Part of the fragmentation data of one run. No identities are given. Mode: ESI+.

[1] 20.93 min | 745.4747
91.0581 | 0.03
124.9377 | 0.32
142.9481 | 0.23
463.2193 | 1.00
745.4756 | 0.94

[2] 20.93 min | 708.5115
82.9454 | 0.05
184.0738 | 0.18
251.1532 | 0.05
439.2030 | 0.42
457.1001 | 0.05
481.2721 | 0.05
495.2666 | 1.00
551.3234 | 0.21
663.4547 | 0.30
708.5116 | 0.94

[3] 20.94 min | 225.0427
55.6718 | 0.02
57.4447 | 0.03
63.0834 | 0.03
66.1036 | 0.03
73.4378 | 0.03
73.4481 | 0.03
113.8847 | 0.03
138.7978 | 0.03
203.3260 | 0.03
225.0429 | 1.00

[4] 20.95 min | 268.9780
56.1793 | 0.05
71.6267 | 0.05
71.9955 | 0.38
161.7942 | 0.05
222.5562 | 0.05
268.9773 | 1.00

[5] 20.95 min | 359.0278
62.9708 | 0.05
73.0473 | 0.06
81.9070 | 0.06
89.8755 | 0.05
91.0581 | 0.24
359.0283 | 1.00

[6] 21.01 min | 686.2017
60.0816 | 0.12
73.0476 | 0.10
91.0580 | 0.41
167.0561 | 0.10
184.0742 | 0.26
225.0437 | 0.10
359.0297 | 0.08
361.0260 | 0.10
431.0873 | 0.09
686.2020 | 1.00

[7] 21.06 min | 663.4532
57.0708 | 0.07
327.0790 | 0.04
383.1404 | 0.21
439.2033 | 0.61
495.2660 | 0.66
551.3249 | 0.04
607.3909 | 0.14
663.4537 | 1.00

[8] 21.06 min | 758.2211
73.0477 | 0.23
91.0580 | 0.69
167.0556 | 0.43
184.0731 | 0.86
225.0431 | 0.23
239.0963 | 0.25
299.0609 | 0.65
344.9778 | 0.24
359.0294 | 0.34
758.2212 | 1.00

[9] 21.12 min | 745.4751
124.9378 | 0.34
142.9482 | 0.22
463.2197 | 1.00
745.4754 | 0.91

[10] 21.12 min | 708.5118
168.1842 | 0.04
184.0742 | 0.14
185.0781 | 0.03
439.2020 | 0.32
495.2665 | 1.00
529.7892 | 0.03
551.3282 | 0.15
663.4532 | 0.30
688.5689 | 0.04
708.5114 | 0.99

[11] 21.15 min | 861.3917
184.0731 | 0.40
273.2529 | 0.06
463.2194 | 1.00
503.2138 | 0.07
628.3739 | 0.06
728.4561 | 0.06
732.4463 | 0.07
767.4554 | 0.32
825.4062 | 0.37
861.3955 | 0.42

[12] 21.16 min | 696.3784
60.0817 | 1.00
63.9820 | 0.05
71.0514 | 0.67
183.2121 | 0.05
184.0737 | 0.09
444.8092 | 0.07
487.8826 | 0.06
491.0144 | 0.06
601.5966 | 0.06
696.3791 | 0.87

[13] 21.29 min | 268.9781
60.0369 | 0.06
63.6502 | 0.04
72.5031 | 0.19
98.3105 | 0.05
102.2795 | 0.06
120.8085 | 0.05
207.7393 | 0.05
231.4062 | 0.04
236.7419 | 0.05
268.9777 | 1.00

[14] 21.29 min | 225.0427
63.1132 | 0.03
67.8970 | 0.03
71.6778 | 0.15
71.6820 | 0.09
76.2669 | 0.03
93.3494 | 0.03
165.3661 | 0.04
225.0428 | 1.00

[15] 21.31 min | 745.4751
124.9378 | 0.30
142.9481 | 0.22
463.2195 | 1.00
745.4752 | 0.82

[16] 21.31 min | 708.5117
184.0739 | 0.15
256.7094 | 0.03
439.2047 | 0.35
473.6689 | 0.03
495.2665 | 1.00
551.3274 | 0.15
663.4544 | 0.20
708.5114 | 0.80

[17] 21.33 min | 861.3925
72.9087 | 0.14
124.9377 | 0.09
184.0740 | 0.32
463.2205 | 1.00
485.2016 | 0.21
724.0646 | 0.13
745.4656 | 0.10
767.4614 | 0.48
825.4131 | 0.34
861.3859 | 0.54

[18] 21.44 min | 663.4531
57.0708 | 0.08
327.0795 | 0.04
383.1404 | 0.24
439.2031 | 0.63
495.2659 | 0.79
551.3245 | 0.05
607.3887 | 0.15
663.4534 | 1.00

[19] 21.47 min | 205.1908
57.0709 | 0.20
64.9067 | 0.04
87.0446 | 0.94
149.0235 | 1.00
205.1903 | 0.07

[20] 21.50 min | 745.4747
124.9377 | 0.31
142.9481 | 0.21
463.2195 | 1.00
745.4752 | 0.84

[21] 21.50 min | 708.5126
184.0743 | 0.17
383.1410 | 0.04
389.2213 | 0.04
439.2028 | 0.36
476.1714 | 0.04
479.3076 | 0.04
495.2661 | 1.00
551.3306 | 0.17
663.4515 | 0.31
708.5120 | 0.92

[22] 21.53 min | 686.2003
71.0432 | 0.24
71.0476 | 0.41
73.0477 | 0.11
91.0578 | 0.38
184.0739 | 0.21
225.0424 | 0.18
359.0290 | 0.07
361.0282 | 0.08
431.0824 | 0.06
686.1997 | 1.00

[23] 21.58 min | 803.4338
72.0828 | 0.10
164.9300 | 0.10
184.0734 | 0.04
429.1761 | 0.04
463.2197 | 1.00
485.2005 | 0.22
503.2120 | 0.13
724.1011 | 0.04
767.4584 | 0.93
803.4341 | 0.14

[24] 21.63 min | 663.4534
57.0708 | 0.07
327.0788 | 0.05
383.1409 | 0.22
439.2036 | 0.61
495.2659 | 0.77
551.3311 | 0.05
607.3920 | 0.15
663.4543 | 1.00

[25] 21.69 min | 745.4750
124.9377 | 0.35
142.9481 | 0.22
463.2195 | 1.00
745.4755 | 0.92

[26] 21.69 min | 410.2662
66.9053 | 0.07
71.0866 | 0.07
74.9414 | 0.05
98.9846 | 0.06
155.0102 | 0.62
239.2374 | 0.08
324.0113 | 0.07
325.0060 | 0.07
393.2401 | 1.00

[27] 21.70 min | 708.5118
184.0735 | 0.15
327.0846 | 0.04
439.2022 | 0.33
495.2655 | 1.00
551.3261 | 0.14
663.4522 | 0.32
708.5115 | 0.98

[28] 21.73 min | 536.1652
91.0579 | 0.21
149.0449 | 0.08
167.0554 | 0.25
225.0445 | 0.04
281.0513 | 0.09
299.0614 | 0.73
344.9756 | 0.21
412.4067 | 0.05
519.1364 | 0.27
536.1660 | 1.00

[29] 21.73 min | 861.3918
124.9380 | 0.07
184.0746 | 0.21
231.7527 | 0.07
454.3433 | 0.07
463.2200 | 1.00
724.0639 | 0.13
742.0180 | 0.08
767.4564 | 0.33
825.4083 | 0.31
861.4004 | 0.51

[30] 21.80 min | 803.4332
124.9382 | 0.03
164.9301 | 0.13
184.0740 | 0.05
204.9612 | 0.03
463.2195 | 0.94
485.1987 | 0.20
503.2108 | 0.12
724.0697 | 0.03
767.4567 | 1.00
803.4399 | 0.17

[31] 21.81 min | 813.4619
86.0975 | 0.07
120.1225 | 0.06
184.0735 | 1.00
448.7152 | 0.08
463.2197 | 0.39
724.1432 | 0.10
767.4587 | 0.45

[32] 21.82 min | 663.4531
57.0707 | 0.07
327.0769 | 0.05
383.1407 | 0.25
439.2030 | 0.66
495.2661 | 0.76
551.3230 | 0.04
607.3914 | 0.13
663.4536 | 1.00

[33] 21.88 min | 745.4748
124.9377 | 0.33
142.9481 | 0.21
463.2195 | 1.00
745.4750 | 0.90

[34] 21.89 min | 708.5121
184.0735 | 0.17
337.1071 | 0.04
407.8620 | 0.05
439.2030 | 0.45
495.2659 | 1.00
551.3258 | 0.15
663.4526 | 0.28
676.4022 | 0.05
688.0821 | 0.05
708.5124 | 0.89

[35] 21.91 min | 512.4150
89.0603 | 0.72
133.0861 | 0.33
242.1592 | 0.06
327.2013 | 0.21
495.3864 | 0.21
503.4308 | 0.07
512.4142 | 1.00

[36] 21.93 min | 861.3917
72.9067 | 0.08
184.0737 | 0.29
463.2194 | 1.00
485.2043 | 0.20
503.2125 | 0.08
724.0309 | 0.08
745.4761 | 0.28
767.4636 | 0.35
825.4077 | 0.38
861.3882 | 0.54

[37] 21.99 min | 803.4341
80.0133 | 0.02
164.9305 | 0.04
198.9753 | 0.04
429.1746 | 0.03
463.2191 | 1.00
485.2005 | 0.18
503.2095 | 0.10
724.1678 | 0.03
767.4579 | 0.94
803.4285 | 0.14

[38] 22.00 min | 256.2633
60.0453 | 0.11
67.9835 | 0.06
70.9874 | 0.26
70.9916 | 0.72
200.9008 | 0.07
210.2619 | 0.06
218.0090 | 0.06
256.2635 | 1.00

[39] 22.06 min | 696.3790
60.0816 | 1.00
70.9662 | 0.62
184.0739 | 0.32
264.2695 | 0.06
275.7325 | 0.05
309.9803 | 0.06
441.9404 | 0.05
488.7421 | 0.06
520.5047 | 0.06
696.3776 | 0.69

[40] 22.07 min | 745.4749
124.9376 | 0.35
142.9481 | 0.23
463.2192 | 1.00
745.4724 | 0.91

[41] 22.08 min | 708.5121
57.0707 | 0.06
184.0734 | 0.18
383.1435 | 0.05
439.2037 | 0.41
491.0101 | 0.05
495.2652 | 0.74
551.3304 | 0.16
574.1116 | 0.04
663.4549 | 0.40
708.5117 | 1.00

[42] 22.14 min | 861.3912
124.9378 | 0.07
178.9424 | 0.06
184.0738 | 0.30
463.2194 | 1.00
477.4536 | 0.07
485.2026 | 0.14
745.4705 | 0.14
767.4615 | 0.55
825.4126 | 0.43
861.3926 | 0.49

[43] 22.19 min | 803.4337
124.9381 | 0.03
164.9302 | 0.11
184.0724 | 0.03
198.9738 | 0.05
463.2190 | 1.00
485.1990 | 0.21
503.2116 | 0.10
738.9423 | 0.03
767.4578 | 0.88
803.4292 | 0.09

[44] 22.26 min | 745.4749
124.9377 | 0.33
142.9481 | 0.22
463.2193 | 1.00
745.4751 | 0.84

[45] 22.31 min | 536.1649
73.0477 | 0.08
91.0581 | 0.21
149.0449 | 0.10
167.0553 | 0.32
281.0526 | 0.18
299.0618 | 0.95
344.9773 | 0.20
503.1098 | 0.08
519.1390 | 0.30
536.1651 | 1.00

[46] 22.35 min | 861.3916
60.0815 | 0.07
124.9378 | 0.13
184.0737 | 0.24
463.2197 | 1.00
485.2065 | 0.08
553.8622 | 0.07
745.4771 | 0.17
767.4575 | 0.23
825.4221 | 0.37
861.3956 | 0.64

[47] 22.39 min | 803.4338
124.9383 | 0.05
164.9301 | 0.10
429.1771 | 0.05
463.2195 | 1.00
485.2018 | 0.18
503.2118 | 0.13
724.1149 | 0.03
729.4179 | 0.03
767.4587 | 0.93
803.4301 | 0.11

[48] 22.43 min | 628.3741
89.0603 | 0.15
134.0613 | 0.04
136.0407 | 0.05
341.3883 | 0.04
371.1049 | 0.06
404.1221 | 0.32
464.5323 | 0.05
516.2464 | 0.34
536.5998 | 0.04
628.3732 | 1.00

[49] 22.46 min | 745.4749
124.9377 | 0.32
142.9481 | 0.21
463.2193 | 1.00
745.4754 | 0.89

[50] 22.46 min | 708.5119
184.0743 | 0.24
226.1635 | 0.06
383.1440 | 0.07
439.2032 | 0.27
495.2665 | 0.96
520.6626 | 0.06
551.3270 | 0.20
663.4496 | 0.38
674.4927 | 0.06
708.5094 | 1.00

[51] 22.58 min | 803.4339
124.9378 | 0.03
164.9304 | 0.08
198.9751 | 0.04
276.8824 | 0.03
463.2194 | 1.00
485.2005 | 0.20
503.2119 | 0.11
724.0002 | 0.04
767.4594 | 0.87
803.4278 | 0.11

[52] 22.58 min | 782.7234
57.0707 | 0.38
71.0862 | 0.39
81.0705 | 0.39
95.0861 | 0.71
109.1019 | 0.35
184.0735 | 1.00
509.4562 | 0.39
523.4713 | 0.39
537.4868 | 0.30
782.7201 | 0.88

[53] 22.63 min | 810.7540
60.0816 | 0.16
83.9515 | 0.07
121.0585 | 0.06
184.0743 | 0.09
259.0604 | 0.07
564.0179 | 0.09
573.1241 | 0.08
663.1601 | 0.08
724.0549 | 0.13
810.7551 | 1.00

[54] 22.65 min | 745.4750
124.9377 | 0.32
142.9482 | 0.22
463.2195 | 1.00
745.4749 | 0.89

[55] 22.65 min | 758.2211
58.0661 | 0.12
73.0477 | 0.31
91.0577 | 0.44
167.0561 | 0.38
225.0433 | 0.22
239.0957 | 0.23
299.0620 | 0.55
344.9763 | 0.10
359.0297 | 0.28
758.2220 | 1.00

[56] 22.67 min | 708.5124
140.8481 | 0.05
171.9915 | 0.05
184.0735 | 0.38
258.2367 | 0.08
439.2048 | 0.23
495.2661 | 1.00
538.4438 | 0.07
551.3236 | 0.11
663.4528 | 0.20
708.5139 | 0.93

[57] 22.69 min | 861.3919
142.9477 | 0.07
184.0731 | 0.30
271.1679 | 0.06
463.2187 | 1.00
485.2009 | 0.24
696.7441 | 0.06
745.4815 | 0.07
767.4606 | 0.35
825.4203 | 0.47
861.3935 | 0.44

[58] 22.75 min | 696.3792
60.0817 | 1.00
184.0742 | 0.33
250.7544 | 0.06
264.2707 | 0.11
311.2961 | 0.06
501.0250 | 0.06
600.7403 | 0.07
607.0149 | 0.06
631.0168 | 0.06
696.3757 | 0.60

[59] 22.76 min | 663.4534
57.0708 | 0.08
327.0789 | 0.04
383.1403 | 0.23
439.2033 | 0.65
495.2660 | 0.72
551.3309 | 0.03
607.3912 | 0.15
663.4537 | 1.00

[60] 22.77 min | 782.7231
57.0709 | 0.31
70.9903 | 0.61
71.0864 | 0.34
95.0861 | 0.36
109.1013 | 0.31
184.0734 | 1.00
509.4561 | 0.31
523.4747 | 0.32
537.4847 | 0.26
782.7177 | 0.73

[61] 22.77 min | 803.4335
164.9302 | 0.14
238.9673 | 0.04
415.6990 | 0.04
429.1789 | 0.04
463.2198 | 1.00
485.2016 | 0.21
503.2112 | 0.18
723.9697 | 0.04
767.4581 | 0.97
803.4307 | 0.09

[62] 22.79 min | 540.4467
89.0602 | 0.85
133.0861 | 0.31
152.1551 | 0.07
166.8215 | 0.07
245.1972 | 0.07
294.3376 | 0.07
315.9375 | 0.07
327.2028 | 0.29
368.1419 | 0.07
540.4482 | 1.00

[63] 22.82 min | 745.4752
124.9377 | 0.33
142.9482 | 0.22
463.2196 | 1.00
745.4755 | 0.79

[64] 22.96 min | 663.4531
57.0708 | 0.08
327.0791 | 0.03
383.1406 | 0.23
439.2032 | 0.60
495.2031 | 0.01
495.2658 | 0.69
551.3272 | 0.05
607.3906 | 0.14
663.4538 | 1.00

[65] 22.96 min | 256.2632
60.0453 | 0.13
70.9855 | 0.14
70.9889 | 1.00
74.0493 | 0.06
96.8715 | 0.06
239.1486 | 0.09
256.2636 | 0.87

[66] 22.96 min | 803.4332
124.9378 | 0.05
164.9307 | 0.07
198.9755 | 0.04
220.9566 | 0.04
269.1990 | 0.03
463.2201 | 1.00
485.2018 | 0.28
503.2109 | 0.13
767.4576 | 0.97
803.4279 | 0.18

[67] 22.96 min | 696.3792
60.0817 | 1.00
184.0735 | 0.25
264.2701 | 0.10
288.1144 | 0.07
324.0781 | 0.07
399.4433 | 0.07
521.5168 | 0.08
530.3302 | 0.08
619.1716 | 0.07
696.3809 | 0.69

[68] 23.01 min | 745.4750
124.9376 | 0.34
142.9480 | 0.20
463.2191 | 1.00
745.4748 | 0.92

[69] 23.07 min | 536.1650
91.0581 | 0.09
167.0559 | 0.28
239.0951 | 0.07
281.0526 | 0.10
299.0616 | 0.72
344.9759 | 0.17
451.8831 | 0.05
503.1102 | 0.08
519.1393 | 0.21
536.1655 | 1.00

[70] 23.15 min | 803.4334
164.9306 | 0.10
184.0732 | 0.04
238.9668 | 0.03
429.1753 | 0.04
463.2198 | 1.00
485.2009 | 0.22
503.2108 | 0.14
723.8468 | 0.04
767.4556 | 0.89
803.4288 | 0.13

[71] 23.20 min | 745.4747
124.9377 | 0.33
142.9481 | 0.21
463.2195 | 1.00
745.4750 | 0.87

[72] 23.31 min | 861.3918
124.9379 | 0.09
182.8570 | 0.06
184.0740 | 0.10
463.2193 | 1.00
485.2005 | 0.08
503.2156 | 0.08
745.4758 | 0.09
767.4555 | 0.30
825.4171 | 0.43
861.3892 | 0.66

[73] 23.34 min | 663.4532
57.0708 | 0.08
327.0793 | 0.03
383.1400 | 0.23
439.2032 | 0.60
495.2661 | 0.70
551.3327 | 0.05
607.3909 | 0.12
663.4537 | 1.00

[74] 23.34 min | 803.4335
70.9757 | 0.06
70.9789 | 0.38
164.9308 | 0.11
198.9751 | 0.10
463.2195 | 1.00
485.2022 | 0.22
503.2124 | 0.12
724.1155 | 0.03
767.4574 | 0.85
803.4332 | 0.14

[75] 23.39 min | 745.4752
83.0612 | 0.03
124.9377 | 0.31
142.9482 | 0.21
463.2196 | 1.00
745.4752 | 0.85

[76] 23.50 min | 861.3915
71.9180 | 0.33
124.9380 | 0.08
184.0735 | 0.20
463.2199 | 1.00
485.2017 | 0.20
503.2125 | 0.09
723.9818 | 0.08
767.4542 | 0.28
825.4186 | 0.37
861.3891 | 0.33

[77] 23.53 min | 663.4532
57.0708 | 0.09
327.0774 | 0.04
383.1406 | 0.24
439.2035 | 0.67
495.2661 | 0.79
551.3301 | 0.05
607.3916 | 0.16
663.4536 | 1.00

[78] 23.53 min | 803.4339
164.9303 | 0.06
198.9737 | 0.03
429.1744 | 0.05
463.2197 | 1.00
485.2001 | 0.24
503.2123 | 0.14
667.4373 | 0.04
724.1066 | 0.03
767.4592 | 0.91
803.4315 | 0.11

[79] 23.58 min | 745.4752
83.0604 | 0.02
124.9377 | 0.33
142.9481 | 0.20
463.2193 | 1.00
745.4750 | 0.87

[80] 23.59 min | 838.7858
71.0861 | 0.49
85.1018 | 0.14
95.0861 | 0.36
109.1017 | 0.30
537.4861 | 0.26
551.5032 | 0.35
565.5178 | 0.62
579.5311 | 0.28
724.2050 | 0.13
838.7819 | 1.00

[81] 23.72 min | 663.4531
57.0708 | 0.07
71.0210 | 0.02
71.0252 | 0.06
327.0780 | 0.06
383.1406 | 0.24
439.2032 | 0.63
495.2658 | 0.71
551.3304 | 0.04
607.3897 | 0.12
663.4537 | 1.00

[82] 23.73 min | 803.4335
164.9302 | 0.05
327.2263 | 0.05
416.8310 | 0.03
429.1727 | 0.06
463.2195 | 1.00
484.8362 | 0.03
485.2010 | 0.18
503.2108 | 0.10
767.4578 | 1.00
803.4273 | 0.11

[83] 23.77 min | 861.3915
124.9376 | 0.07
184.0736 | 0.22
290.2497 | 0.05
463.2200 | 1.00
485.2031 | 0.21
503.2115 | 0.07
724.0037 | 0.06
767.4571 | 0.36
825.4178 | 0.36
861.3926 | 0.53

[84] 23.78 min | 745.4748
83.0604 | 0.02
124.9377 | 0.33
142.9481 | 0.18
463.2194 | 1.00
745.4753 | 0.80

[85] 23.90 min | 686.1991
73.0477 | 0.27
91.0580 | 0.31
167.0558 | 0.13
184.0734 | 0.82
225.0445 | 0.08
299.0612 | 0.11
359.0302 | 0.12
361.0243 | 0.10
431.0899 | 0.10
686.2029 | 1.00

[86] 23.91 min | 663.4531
57.0708 | 0.07
71.0236 | 0.04
71.0281 | 0.04
327.0799 | 0.04
383.1405 | 0.22
439.2031 | 0.64
495.2659 | 0.72
551.3283 | 0.06
607.3908 | 0.15
663.4536 | 1.00

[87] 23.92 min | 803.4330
71.0269 | 0.16
71.0312 | 0.29
164.9313 | 0.12
198.9753 | 0.06
463.2197 | 0.94
485.2032 | 0.20
503.2101 | 0.13
723.9285 | 0.05
767.4571 | 1.00
803.4290 | 0.17

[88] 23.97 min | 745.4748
83.0611 | 0.04
124.9377 | 0.31
142.9483 | 0.20
463.2194 | 1.00
745.4750 | 0.91

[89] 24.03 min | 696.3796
59.0613 | 0.06
60.0817 | 1.00
131.0301 | 0.06
184.0735 | 0.12
264.2685 | 0.08
336.3650 | 0.06
410.4128 | 0.07
631.0630 | 0.07
635.7005 | 0.07
696.3776 | 0.71

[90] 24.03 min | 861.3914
124.9380 | 0.08
142.9493 | 0.06
184.0734 | 0.25
463.2192 | 1.00
485.2018 | 0.09
503.2092 | 0.07
723.9918 | 0.07
767.4587 | 0.32
825.4155 | 0.45
861.3829 | 0.39

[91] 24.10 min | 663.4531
57.0707 | 0.08
327.0778 | 0.05
383.1404 | 0.24
439.2033 | 0.68
495.2660 | 0.80
551.3291 | 0.06
607.3901 | 0.12
663.4536 | 1.00

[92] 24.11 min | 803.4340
71.0282 | 0.08
71.0323 | 0.35
164.9305 | 0.16
429.1790 | 0.04
463.2201 | 1.00
485.2020 | 0.25
503.2114 | 0.15
506.4820 | 0.04
767.4572 | 0.99
803.4329 | 0.12

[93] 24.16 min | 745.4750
83.0611 | 0.04
124.9377 | 0.33
142.9482 | 0.21
463.2193 | 1.00
745.4750 | 0.86

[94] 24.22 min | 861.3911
72.0666 | 0.11
72.0707 | 0.11
124.9380 | 0.07
184.0742 | 0.08
463.2191 | 1.00
724.1522 | 0.07
745.4690 | 0.09
767.4525 | 0.32
825.4198 | 0.42
861.3867 | 0.41

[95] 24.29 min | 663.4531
57.0709 | 0.07
327.0801 | 0.03
383.1408 | 0.22
439.2032 | 0.66
495.2660 | 0.74
551.3289 | 0.05
607.3900 | 0.14
663.4539 | 1.00

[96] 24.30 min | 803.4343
71.0320 | 0.33
164.9306 | 0.10
180.9640 | 0.03
436.7239 | 0.03
463.2188 | 1.00
485.1992 | 0.18
503.2114 | 0.17
767.3361 | 0.04
767.4594 | 0.86
803.4282 | 0.14

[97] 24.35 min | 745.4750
124.9377 | 0.33
142.9482 | 0.20
463.2195 | 1.00
745.4752 | 0.86

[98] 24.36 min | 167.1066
82.9899 | 1.00
107.0859 | 0.05
149.0237 | 0.30

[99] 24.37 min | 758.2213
91.0578 | 0.47
149.0456 | 0.13
167.0562 | 0.35
184.0735 | 0.15
239.0956 | 0.31
299.0616 | 0.68
344.9766 | 0.12
359.0298 | 0.15
503.1065 | 0.13
758.2226 | 1.00

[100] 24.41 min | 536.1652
73.0476 | 0.09
91.0582 | 0.06
149.0454 | 0.09
167.0558 | 0.31
281.0529 | 0.09
299.0620 | 0.79
344.9772 | 0.21
503.1075 | 0.09
519.1393 | 0.34
536.1649 | 1.00

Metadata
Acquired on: Q Exactive
Study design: LC-MS/MS data from mouse whole brain lipid extracts and lipid standard mixes were acquired to support FDR-controlled metabolite annotation for imaging mass spectrometry. The runs differ mainly in collision energy and sample type (brain extract vs standard mix).
This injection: method: reverse phase LC, Q Exactive, positive mode; run type: standard; material: lipid standard mix
Title: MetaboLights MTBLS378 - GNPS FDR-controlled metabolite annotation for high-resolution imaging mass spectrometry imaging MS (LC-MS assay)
